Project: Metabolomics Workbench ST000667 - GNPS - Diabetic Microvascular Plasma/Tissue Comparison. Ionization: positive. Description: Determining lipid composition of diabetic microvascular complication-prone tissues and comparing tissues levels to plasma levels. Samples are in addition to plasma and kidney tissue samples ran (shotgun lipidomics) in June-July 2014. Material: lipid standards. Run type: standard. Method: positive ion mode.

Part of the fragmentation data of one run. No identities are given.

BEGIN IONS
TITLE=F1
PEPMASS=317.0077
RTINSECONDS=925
122.980 12
156.851 8
172.848 5
198.898 5
214.904 17
256.961 15
259.064 10
276.965 10
286.961 20
317.008 100
END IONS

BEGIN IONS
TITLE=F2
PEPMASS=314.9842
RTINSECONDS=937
120.982 57
148.988 22
154.853 48
170.848 13
196.899 28
212.905 90
254.954 12
256.957 21
274.967 55
284.963 100
END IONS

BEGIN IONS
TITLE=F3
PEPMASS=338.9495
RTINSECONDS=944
98.976 62
158.996 100
159.032 23
177.006 26
219.016 32
219.053 40
256.964 45
278.900 68
281.089 17
320.954 33
END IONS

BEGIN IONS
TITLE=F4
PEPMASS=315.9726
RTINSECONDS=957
154.854 52
212.905 39
213.907 30
214.874 34
256.964 34
272.009 35
274.970 76
281.248 53
284.963 100
285.965 35
END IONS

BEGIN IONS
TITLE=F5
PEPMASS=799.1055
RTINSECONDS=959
217.018 52
411.046 100
605.074 37
799.103 22
END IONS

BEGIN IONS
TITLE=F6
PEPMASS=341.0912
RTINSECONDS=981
59.063 4
152.061 5
170.830 11
212.877 6
229.042 5
238.867 6
259.065 100
272.934 4
280.930 13
341.093 97
END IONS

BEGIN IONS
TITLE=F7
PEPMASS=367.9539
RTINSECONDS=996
104.993 51
186.994 100
222.964 9
264.019 13
264.957 12
266.987 31
307.938 10
307.975 24
333.272 8
367.953 27
END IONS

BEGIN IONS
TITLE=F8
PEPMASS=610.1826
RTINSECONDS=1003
221.085 6
266.998 5
281.051 9
355.069 38
400.985 4
505.975 2
549.920 5
549.974 3
577.135 3
610.183 100
END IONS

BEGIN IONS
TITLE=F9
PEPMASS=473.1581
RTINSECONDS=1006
116.968 16
195.035 79
237.082 100
279.093 13
412.957 5
473.156 19
END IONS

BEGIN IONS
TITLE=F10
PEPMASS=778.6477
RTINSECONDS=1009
221.047 14
237.042 9
461.291 5
473.328 19
491.338 15
725.611 5
731.581 5
743.618 100
761.627 24
778.654 91
END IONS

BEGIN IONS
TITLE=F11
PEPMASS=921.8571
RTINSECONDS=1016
59.063 6
861.588 1
861.764 1
861.856 1
861.949 1
921.855 100
END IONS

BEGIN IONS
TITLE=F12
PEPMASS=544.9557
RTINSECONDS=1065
222.966 7
239.000 14
298.952 35
304.968 7
321.001 24
380.954 68
403.003 22
462.956 67
485.006 21
544.959 100
END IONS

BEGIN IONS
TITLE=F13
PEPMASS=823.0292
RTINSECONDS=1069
177.111 5
452.976 9
543.897 6
586.929 5
627.987 10
628.989 100
638.784 5
719.746 5
823.031 13
END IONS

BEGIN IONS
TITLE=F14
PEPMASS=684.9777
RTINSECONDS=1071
195.035 36
452.976 20
454.972 36
490.949 100
628.991 17
630.992 28
647.004 7
649.002 6
684.978 67
END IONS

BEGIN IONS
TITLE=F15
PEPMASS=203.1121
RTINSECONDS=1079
82.999 69
101.009 100
119.018 18
143.019 22
143.055 56
161.029 10
161.065 25
161.967 8
173.108 8
203.115 16
END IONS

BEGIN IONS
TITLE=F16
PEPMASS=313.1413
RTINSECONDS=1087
91.055 90
118.088 16
119.090 18
149.023 100
205.086 32
234.893 5
294.906 11
296.193 5
296.219 5
313.145 31
END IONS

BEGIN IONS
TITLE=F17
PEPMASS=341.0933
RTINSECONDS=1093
158.900 11
158.996 8
165.069 6
219.054 6
220.941 9
221.012 13
228.090 7
229.038 6
280.970 8
341.093 100
END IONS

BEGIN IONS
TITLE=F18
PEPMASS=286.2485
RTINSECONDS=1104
59.063 100
165.004 5
233.191 4
251.200 19
251.229 7
269.170 6
269.211 19
269.243 7
286.247 37
END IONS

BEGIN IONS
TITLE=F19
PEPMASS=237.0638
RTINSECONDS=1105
88.938 6
98.976 30
114.953 5
116.968 100
134.979 10
158.997 17
159.033 10
195.036 86
END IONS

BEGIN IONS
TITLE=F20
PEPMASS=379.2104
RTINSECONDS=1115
172.943 11
214.953 100
232.963 12
256.965 25
257.000 9
258.943 12
258.963 17
274.974 8
275.010 7
319.001 11
END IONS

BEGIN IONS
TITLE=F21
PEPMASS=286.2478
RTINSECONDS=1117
59.063 100
251.200 17
269.211 23
269.243 8
286.246 33
END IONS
